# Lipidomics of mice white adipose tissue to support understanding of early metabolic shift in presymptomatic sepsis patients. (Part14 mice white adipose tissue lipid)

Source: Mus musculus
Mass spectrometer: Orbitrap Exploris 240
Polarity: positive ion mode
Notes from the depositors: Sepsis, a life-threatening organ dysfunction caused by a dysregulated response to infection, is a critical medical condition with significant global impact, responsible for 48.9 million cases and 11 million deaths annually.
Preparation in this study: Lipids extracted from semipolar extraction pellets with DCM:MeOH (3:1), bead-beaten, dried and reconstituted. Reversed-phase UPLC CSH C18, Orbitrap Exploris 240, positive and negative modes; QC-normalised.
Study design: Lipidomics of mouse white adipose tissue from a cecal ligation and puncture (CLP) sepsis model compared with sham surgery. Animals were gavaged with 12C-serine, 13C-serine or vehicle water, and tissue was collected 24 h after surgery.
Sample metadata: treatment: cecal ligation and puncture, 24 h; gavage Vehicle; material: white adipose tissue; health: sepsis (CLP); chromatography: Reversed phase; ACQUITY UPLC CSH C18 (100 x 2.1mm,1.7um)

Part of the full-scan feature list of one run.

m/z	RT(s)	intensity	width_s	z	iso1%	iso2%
893.654	550	4.5e5	7	1	47	-
792.552	551	7.2e5	10	1	56	-
755.542	551	5.8e5	9	-	-	-
780.591	552	4.8e5	11	1	49	-
754.538	553	1.1e6	10	-	-	-
768.552	553	5.3e5	12	-	-	-
756.551	554	4.0e6	10	1	46	-
860.616	554	9.0e5	11	1	65	-
772.525	557	2.0e6	14	1	48	17
734.501	558	4.8e5	9	1	49	-
792.590	558	6.9e6	11	1	52	-
594.243	558	6.0e5	9	1	55	32
490.425	558	5.7e5	8	1	34	-
637.480	560	3.9e6	10	1	43	11
660.557	560	1.9e6	9	1	43	-
653.454	560	3.2e6	9	1	44	14
770.605	560	2.3e6	11	1	48	9
840.575	560	1.5e6	11	1	52	15
674.573	560	8.4e5	9	-	-	-
606.510	561	5.6e5	10	1	42	17
882.606	563	1.1e6	10	1	45	17
1194.817	564	4.9e5	11	-	-	-
577.423	566	1.1e6	10	1	36	14
561.449	566	1.7e6	9	1	38	9
586.523	566	4.3e5	10	1	44	-
556.494	567	9.5e5	9	1	34	7
834.219	569	6.7e5	10	1	66	72
702.534	570	6.1e5	11	-	-	-
1104.171	571	7.1e5	10	-	-	-
1105.170	572	8.0e5	10	1	91	68
700.528	573	5.2e6	10	1	44	-
710.573	573	2.0e6	11	1	52	14
724.588	573	8.2e5	12	-	-	-
859.305	573	4.6e5	11	-	-	-
798.541	574	2.9e6	9	1	48	16
742.539	574	7.0e5	8	1	49	23
919.558	574	5.3e5	11	1	76	-
687.496	574	4.1e6	11	1	42	12
703.470	574	3.5e6	11	1	46	17
846.311	574	2.9e6	9	1	73	65
757.622	574	2.1e6	9	1	66	15
844.537	574	1.1e6	11	1	64	-
860.329	574	8.3e5	8	-	-	-
741.193	574	7.5e5	7	1	49	-
399.770	574	6.8e5	9	-	-	-
771.575	574	4.9e5	5	-	-	-
761.470	574	4.9e5	11	-	-	-
682.541	575	7.5e6	10	1	47	13
874.343	575	1.1e6	9	1	79	71
780.593	575	9.8e5	11	-	-	-
299.062	575	5.2e5	9	-	-	-
891.210	575	5.2e5	12	-	-	-
725.592	575	4.3e5	11	-	-	-
730.539	576	9.4e5	9	1	48	26
833.673	576	5.1e5	9	1	68	-
912.528	576	4.6e5	13	1	64	-
760.493	576	2.1e6	10	1	47	-
926.251	576	2.0e6	11	1	86	81
760.467	576	9.3e5	11	-	-	-
983.312	576	6.7e5	12	-	-	-
798.599	576	6.5e5	9	1	43	-
779.559	576	6.4e5	7	2	79	-
893.213	576	4.5e5	11	-	-	-
897.185	577	2.0e6	11	-	-	-
760.514	577	1.5e6	10	1	49	-
762.549	577	7.0e5	12	-	-	-
984.309	577	6.7e5	11	1	69	37
861.330	577	5.8e5	9	1	86	-
621.530	577	4.9e5	13	-	-	-
781.591	578	6.5e5	11	-	-	-
892.216	578	4.9e5	11	-	-	-
982.311	578	8.5e5	12	-	-	-
954.282	578	5.1e5	12	-	-	-
899.182	578	4.8e5	11	1	38	-
620.526	579	7.7e5	14	-	-	-
783.637	580	6.3e5	13	-	-	-
922.217	580	5.6e5	10	1	86	77
1001.271	580	5.1e5	8	-	-	-
956.281	580	5.0e5	11	1	51	-
955.283	580	4.6e5	13	-	-	-
637.480	583	5.6e5	11	1	47	-
679.472	583	4.9e5	7	1	52	-
596.574	583	7.6e5	5	-	-	-
663.495	583	6.4e5	7	1	44	-
582.554	583	5.0e5	5	-	-	-
653.453	583	4.4e5	9	-	-	-
603.439	584	2.0e6	6	1	40	-
1124.975	584	1.7e6	6	1	80	39
597.595	584	1.0e6	6	1	51	-
610.539	584	4.6e5	5	-	-	-
611.608	585	6.0e6	8	1	42	10
1098.013	585	4.0e6	6	1	75	35
576.475	585	3.1e6	6	1	37	16
587.464	585	2.4e6	6	1	35	-
658.540	585	1.2e6	9	1	48	20
1076.029	585	1.2e6	6	1	74	-
752.560	585	1.0e6	13	1	44	-
862.636	585	5.7e5	8	-	-	-
994.558	586	4.9e5	3	-	-	-
728.552	586	4.9e5	5	-	-	-
